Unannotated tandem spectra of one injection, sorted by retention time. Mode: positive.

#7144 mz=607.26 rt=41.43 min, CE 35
606.87 100

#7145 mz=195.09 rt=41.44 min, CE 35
194.59 100

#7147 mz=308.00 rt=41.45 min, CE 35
248.96 24
266.85 15
279.69 41
289.89 100

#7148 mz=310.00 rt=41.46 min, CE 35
252.04 14
263.96 100
282.71 26
306.79 10

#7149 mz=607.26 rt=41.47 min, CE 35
606.90 100

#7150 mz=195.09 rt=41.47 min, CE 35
161.84 100

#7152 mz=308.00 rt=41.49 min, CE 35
210.26 4
243.90 61
247.81 6
272.86 16
280.87 14
289.88 100
290.78 31

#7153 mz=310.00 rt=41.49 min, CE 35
249.88 100
267.82 100
289.71 91

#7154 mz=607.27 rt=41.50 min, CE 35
606.88 100

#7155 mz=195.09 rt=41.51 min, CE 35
194.57 100

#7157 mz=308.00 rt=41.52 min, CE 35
234.84 16
243.78 13
248.77 26
249.77 8
270.18 14
271.71 21
273.21 13
279.71 15
287.69 100
290.75 54

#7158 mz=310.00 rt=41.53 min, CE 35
123.86 1
247.03 1
282.05 1
291.78 1
292.90 1
309.60 100

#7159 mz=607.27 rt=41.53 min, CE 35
606.90 100

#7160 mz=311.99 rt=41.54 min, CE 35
252.85 1
283.92 1
291.19 1
293.81 1
311.62 100

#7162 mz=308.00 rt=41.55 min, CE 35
265.75 40
280.73 100

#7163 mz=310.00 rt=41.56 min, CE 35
189.88 1
261.75 1
281.73 1
292.83 1
309.61 100

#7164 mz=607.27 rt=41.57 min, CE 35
606.90 100

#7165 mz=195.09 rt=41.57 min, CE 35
194.62 100

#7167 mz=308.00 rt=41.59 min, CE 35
259.97 15
272.86 29
278.07 29
289.86 100
300.88 4

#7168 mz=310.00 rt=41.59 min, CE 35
251.95 6
263.75 27
268.05 34
268.94 6
285.02 10
289.77 12
291.77 100

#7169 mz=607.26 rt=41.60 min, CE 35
606.89 100

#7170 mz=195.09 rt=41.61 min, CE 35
194.59 100

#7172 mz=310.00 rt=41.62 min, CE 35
157.83 16
176.82 4
208.85 18
250.89 14
268.83 84
281.79 100
292.76 86

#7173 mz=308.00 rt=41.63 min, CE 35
153.85 13
180.87 33
264.87 26
265.79 27
279.76 40
280.83 26
287.31 23
289.68 100
290.68 57

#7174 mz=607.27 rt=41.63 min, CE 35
606.90 100

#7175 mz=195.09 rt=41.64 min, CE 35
194.60 100

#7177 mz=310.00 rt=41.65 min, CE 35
251.89 70
263.17 59
263.77 45
264.85 21
272.75 37
281.71 100

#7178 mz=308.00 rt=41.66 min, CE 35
155.13 29
198.06 20
202.82 53
249.18 100
286.77 49
287.80 27

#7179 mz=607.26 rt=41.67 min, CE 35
606.93 100

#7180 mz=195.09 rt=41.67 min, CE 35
194.65 100

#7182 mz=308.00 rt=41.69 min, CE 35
178.79 36
272.13 25
272.87 29
288.68 22
289.91 100
290.97 45
299.94 36

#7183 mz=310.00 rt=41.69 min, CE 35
202.08 8
251.88 10
291.71 100
292.88 72

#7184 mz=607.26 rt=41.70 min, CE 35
606.94 100

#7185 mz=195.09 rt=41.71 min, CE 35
152.92 73
176.92 100

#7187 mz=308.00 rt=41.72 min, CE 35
279.74 14
289.86 100
290.76 29

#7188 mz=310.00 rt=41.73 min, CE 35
140.82 14
178.82 43
256.71 8
267.80 67
289.31 15
291.80 100
292.75 51

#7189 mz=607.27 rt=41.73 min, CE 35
606.90 100

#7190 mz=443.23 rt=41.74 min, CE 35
442.90 100

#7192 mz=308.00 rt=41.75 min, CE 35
231.82 18
262.02 26
266.71 53
279.71 15
290.73 100

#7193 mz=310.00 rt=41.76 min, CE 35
249.74 12
250.82 9
251.88 7
263.83 6
281.85 9
291.88 100
292.79 13
308.26 10

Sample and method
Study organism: Solanum lycopersicum
Instrument: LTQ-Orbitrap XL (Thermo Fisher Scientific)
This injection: cultivar: Micro-Tom; ecotype: Micro-Tom; organism: Solanum lycopersicum; dev stage: stage 2 fruit; tissue: fruit
Dataset: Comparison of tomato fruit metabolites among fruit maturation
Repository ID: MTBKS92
